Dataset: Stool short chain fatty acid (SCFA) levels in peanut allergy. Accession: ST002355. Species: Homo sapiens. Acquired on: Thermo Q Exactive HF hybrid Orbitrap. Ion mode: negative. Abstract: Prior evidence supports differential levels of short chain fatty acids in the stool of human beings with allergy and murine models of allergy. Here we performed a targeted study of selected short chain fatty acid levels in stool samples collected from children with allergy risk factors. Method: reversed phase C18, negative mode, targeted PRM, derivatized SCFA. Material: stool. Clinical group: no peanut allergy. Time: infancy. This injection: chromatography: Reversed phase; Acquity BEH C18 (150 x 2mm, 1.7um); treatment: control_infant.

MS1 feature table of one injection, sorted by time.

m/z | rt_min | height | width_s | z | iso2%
363.8695 | 6.49 | 6.7e3 | 16 | - | -
154.8975 | 6.49 | 5.7e3 | 15 | - | -
323.0997 | 6.49 | 5.6e3 | 3 | - | -
159.0654 | 6.50 | 7.7e3 | 6 | - | -
265.0105 | 6.50 | 7.3e3 | 15 | - | -
333.0181 | 6.50 | 6.5e3 | 5 | - | -
231.0084 | 6.50 | 6.4e3 | 2 | - | -
172.8312 | 6.50 | 5.8e3 | 10 | - | -
212.9977 | 6.50 | 5.8e3 | 9 | - | -
252.0989 | 6.51 | 2.3e4 | 4 | - | -
191.0191 | 6.51 | 7.2e3 | 14 | - | -
184.8965 | 6.51 | 5.8e3 | 6 | - | -
186.9817 | 6.52 | 6.2e3 | 18 | - | -
240.9106 | 6.52 | 5.9e3 | 31 | - | -
227.9011 | 6.52 | 5.6e3 | 4 | - | -
235.9903 | 6.52 | 2.6e4 | 8 | - | -
206.0567 | 6.52 | 1.3e4 | 3 | - | -
364.1993 | 6.52 | 9.2e3 | 3 | - | -
195.0045 | 6.52 | 6.8e3 | 11 | - | -
236.9119 | 6.52 | 6.2e3 | 5 | - | -
266.0784 | 6.53 | 1.1e4 | 4 | - | -
163.8461 | 6.53 | 5.7e3 | 9 | - | -
291.1100 | 6.53 | 6.6e3 | 2 | - | -
202.9179 | 6.53 | 5.9e3 | 7 | - | -
179.0342 | 6.54 | 6.6e3 | 18 | - | -
231.0283 | 6.54 | 6.6e3 | 5 | - | -
242.8744 | 6.56 | 7.2e3 | 13 | - | -
209.9208 | 6.56 | 8.5e3 | 17 | - | -
250.0833 | 6.57 | 8.5e3 | 3 | - | -
201.8016 | 6.57 | 6.2e3 | 5 | - | -
318.8749 | 6.57 | 5.7e3 | 4 | - | -
304.9867 | 6.57 | 6.0e3 | 8 | - | -
321.9426 | 6.57 | 5.6e3 | 5 | - | -
195.0045 | 6.58 | 6.8e3 | 14 | - | -
332.9322 | 6.58 | 6.4e3 | 5 | - | -
333.9381 | 6.58 | 5.7e3 | 16 | - | -
198.9222 | 6.58 | 1.1e4 | 55 | - | -
379.8211 | 6.58 | 6.6e3 | 8 | - | -
159.9382 | 6.58 | 5.6e3 | 19 | - | -
306.0708 | 6.58 | 5.6e3 | 2 | - | -
274.0601 | 6.59 | 6.8e3 | 2 | - | -
196.9405 | 6.59 | 6.2e3 | 18 | - | -
334.9742 | 6.59 | 6.0e3 | 2 | - | -
235.8619 | 6.59 | 2.5e4 | 6 | - | -
207.8778 | 6.59 | 9.4e3 | 6 | - | -
345.8643 | 6.59 | 5.9e3 | 20 | - | -
353.8568 | 6.60 | 6.8e3 | 5 | - | -
301.0791 | 6.60 | 6.7e3 | 2 | - | -
326.9887 | 6.60 | 6.1e3 | 10 | - | -
174.9978 | 6.61 | 1.3e4 | 3 | - | -
174.9143 | 6.61 | 9.7e3 | 6 | - | -
155.0316 | 6.61 | 5.6e3 | 13 | - | -
299.1150 | 6.61 | 1.3e4 | 3 | - | -
288.9366 | 6.62 | 6.9e3 | 48 | - | -
209.0790 | 6.62 | 5.9e3 | 8 | - | -
159.1017 | 6.62 | 5.7e3 | 19 | - | -
280.0939 | 6.62 | 9.3e3 | 3 | - | -
329.0067 | 6.62 | 5.6e3 | 17 | - | -
299.9345 | 6.63 | 1.8e4 | 3 | - | -
291.9028 | 6.64 | 1.6e4 | 2 | - | -
301.9314 | 6.64 | 9.4e3 | 3 | - | -
445.1905 | 6.64 | 8.8e3 | 2 | - | -
201.0174 | 6.64 | 6.5e3 | 6 | - | -
309.9634 | 6.64 | 3.2e4 | 3 | - | -
289.9058 | 6.64 | 2.0e4 | 3 | - | -
211.0459 | 6.64 | 1.5e4 | 3 | - | -
252.0989 | 6.65 | 2.4e4 | 4 | - | -
235.9907 | 6.65 | 2.4e4 | 7 | - | -
257.9189 | 6.65 | 5.9e3 | 3 | - | -
236.7586 | 6.65 | 5.9e3 | 6 | - | -
410.8127 | 6.67 | 6.2e3 | 7 | - | -
234.0519 | 6.68 | 1.2e4 | 3 | - | -
314.0996 | 6.70 | 6.5e3 | 2 | - | -
238.0466 | 6.70 | 1.5e4 | 3 | - | -
313.0318 | 6.70 | 8.6e3 | 52 | - | -
364.1993 | 6.72 | 1.5e4 | 3 | - | -
235.8613 | 6.73 | 2.5e4 | 11 | - | -
174.9141 | 6.73 | 1.0e4 | 10 | - | -
207.8773 | 6.73 | 9.2e3 | 10 | - | -
209.9208 | 6.73 | 9.5e3 | 13 | - | -
368.8897 | 6.73 | 9.2e3 | 42 | - | -
159.0654 | 6.73 | 6.0e3 | 15 | - | -
154.0136 | 6.73 | 1.8e4 | 4 | - | -
324.0839 | 6.73 | 8.2e3 | 3 | - | -
292.0577 | 6.74 | 6.2e3 | 2 | - | -
264.0627 | 6.74 | 1.6e4 | 3 | - | -
318.8749 | 6.74 | 6.4e3 | 7 | - | -
184.8965 | 6.74 | 6.0e3 | 6 | - | -
319.1048 | 6.75 | 1.7e4 | 3 | - | -
209.0790 | 6.75 | 7.0e3 | 6 | - | -
182.9766 | 6.75 | 6.2e3 | 10 | - | -
249.0321 | 6.75 | 1.1e4 | 5 | - | -
269.0419 | 6.75 | 5.9e3 | 5 | - | -
191.0191 | 6.76 | 7.2e3 | 5 | - | -
340.0787 | 6.76 | 8.9e3 | 3 | - | -
287.9126 | 6.76 | 7.5e3 | 11 | - | -
317.8304 | 6.76 | 6.6e3 | 48 | - | -
150.9335 | 6.76 | 6.4e3 | 6 | - | -
321.9425 | 6.76 | 5.9e3 | 9 | - | -
282.1287 | 6.77 | 8.4e3 | 5 | - | -
